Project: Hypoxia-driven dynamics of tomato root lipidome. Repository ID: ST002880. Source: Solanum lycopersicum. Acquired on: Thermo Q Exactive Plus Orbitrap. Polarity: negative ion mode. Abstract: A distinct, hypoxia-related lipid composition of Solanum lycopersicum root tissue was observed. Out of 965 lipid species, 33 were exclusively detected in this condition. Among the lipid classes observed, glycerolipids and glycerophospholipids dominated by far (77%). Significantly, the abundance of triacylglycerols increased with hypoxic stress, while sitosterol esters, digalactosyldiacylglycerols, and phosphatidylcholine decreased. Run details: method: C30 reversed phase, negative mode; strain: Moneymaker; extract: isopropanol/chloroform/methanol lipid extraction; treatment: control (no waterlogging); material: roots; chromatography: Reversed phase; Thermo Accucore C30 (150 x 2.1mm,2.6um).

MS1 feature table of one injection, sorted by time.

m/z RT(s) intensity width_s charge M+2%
113.023 2198 4.0e5 63 - -
139.006 2203 8.1e4 447 - -
112.980 2205 3.3e5 49 - -
159.893 2205 2.2e5 160 - -
132.922 2206 5.4e5 6 - -
158.892 2208 1.3e5 24 - -
158.892 2219 1.3e5 10 - -
112.987 2221 3.2e5 91 - -
227.982 2222 1.5e5 412 - -
473.183 2222 1.3e5 269 - -
158.892 2227 1.1e5 13 - -
112.998 2229 1.0e5 23 - -
112.980 2234 3.4e5 36 - -
100.932 2239 4.3e5 34 - -
112.980 2245 3.5e5 28 - -
158.892 2245 1.2e5 13 - -
112.998 2247 8.3e4 13 - -
132.922 2248 5.3e5 7 - -
112.989 2250 2.5e5 23 - -
119.106 2255 1.5e5 671 - -
158.892 2257 1.0e5 13 - -
112.980 2258 3.4e5 47 - -
483.212 2266 1.5e5 319 - -
138.019 2268 4.6e5 52 - -
132.922 2271 5.7e5 45 - -
113.024 2273 2.2e5 32 - -
112.945 2278 2.7e5 29 - -
438.209 2278 2.7e5 334 - -
112.998 2278 1.1e5 52 - -
552.202 2279 5.5e5 303 1 -
158.892 2279 1.2e5 19 - -
598.191 2281 1.2e5 256 - -
112.981 2286 3.1e5 24 - -
112.946 2291 3.0e5 18 - -
102.955 2291 8.9e4 384 - -
113.024 2292 2.4e5 13 - -
112.945 2300 3.2e5 16 - -
187.941 2300 1.6e5 10 - -
496.189 2300 7.7e4 52 - -
235.926 2302 6.0e5 473 - -
597.189 2302 3.3e5 310 - -
249.978 2302 3.3e5 476 - -
200.939 2302 1.6e5 180 - -
306.919 2302 8.2e4 23 - -
453.226 2302 7.4e4 110 - -
234.929 2304 8.2e5 8 - -
233.930 2304 8.0e5 52 - -
316.948 2304 7.9e5 6 - -
230.931 2304 5.9e5 15 - -
238.932 2304 4.9e5 52 - -
204.940 2304 4.7e5 225 - -
232.930 2304 4.3e5 10 - -
235.931 2304 3.9e5 8 - -
202.939 2304 3.4e5 204 - -
201.940 2304 2.9e5 194 - -
198.941 2304 2.9e5 105 - -
113.024 2304 2.6e5 11 - -
114.988 2304 2.5e5 360 - -
452.923 2304 2.3e5 6 - -
203.940 2304 1.9e5 165 - -
158.892 2304 1.8e5 28 - -
332.922 2304 1.7e5 5 - -
127.036 2304 1.7e5 8 - -
206.942 2304 1.7e5 235 - -
162.019 2304 1.5e5 1053 - -
196.946 2304 1.2e5 6 - -
583.137 2304 1.1e5 8 - -
178.888 2304 1.0e5 24 - -
100.925 2305 4.1e5 5 - -
101.932 2305 3.1e5 6 - -
195.992 2305 2.8e5 8 - -
328.904 2305 1.4e5 6 - -
127.039 2305 1.0e5 745 - -
329.902 2305 8.3e4 8 - -
131.914 2307 4.0e5 6 1 -
157.900 2307 3.5e5 6 - -
134.920 2307 2.2e5 5 - -
280.899 2307 2.2e5 10 - -
260.916 2307 2.1e5 10 - -
226.962 2307 1.5e5 6 - -
173.895 2307 9.9e4 5 - -
262.912 2307 9.5e4 10 - -
118.926 2308 7.2e5 37 - -
312.837 2308 5.8e5 5 - -
228.906 2308 5.4e5 8 - -
146.921 2308 4.2e5 6 - -
101.923 2308 2.6e5 37 - -
261.914 2308 2.6e5 11 - -
117.924 2308 2.6e5 22 - -
176.913 2308 2.0e5 11 - -
160.990 2308 1.9e5 18 - -
160.978 2308 1.6e5 8 - -
144.916 2308 1.3e5 11 - -
115.940 2308 1.2e5 8 - -
144.928 2308 1.1e5 22 - -
150.889 2308 9.6e4 11 - -
144.978 2308 8.3e4 10 - -
159.982 2308 7.5e4 22 - -
274.896 2310 7.9e5 6 - -
334.855 2310 6.0e5 18 - -
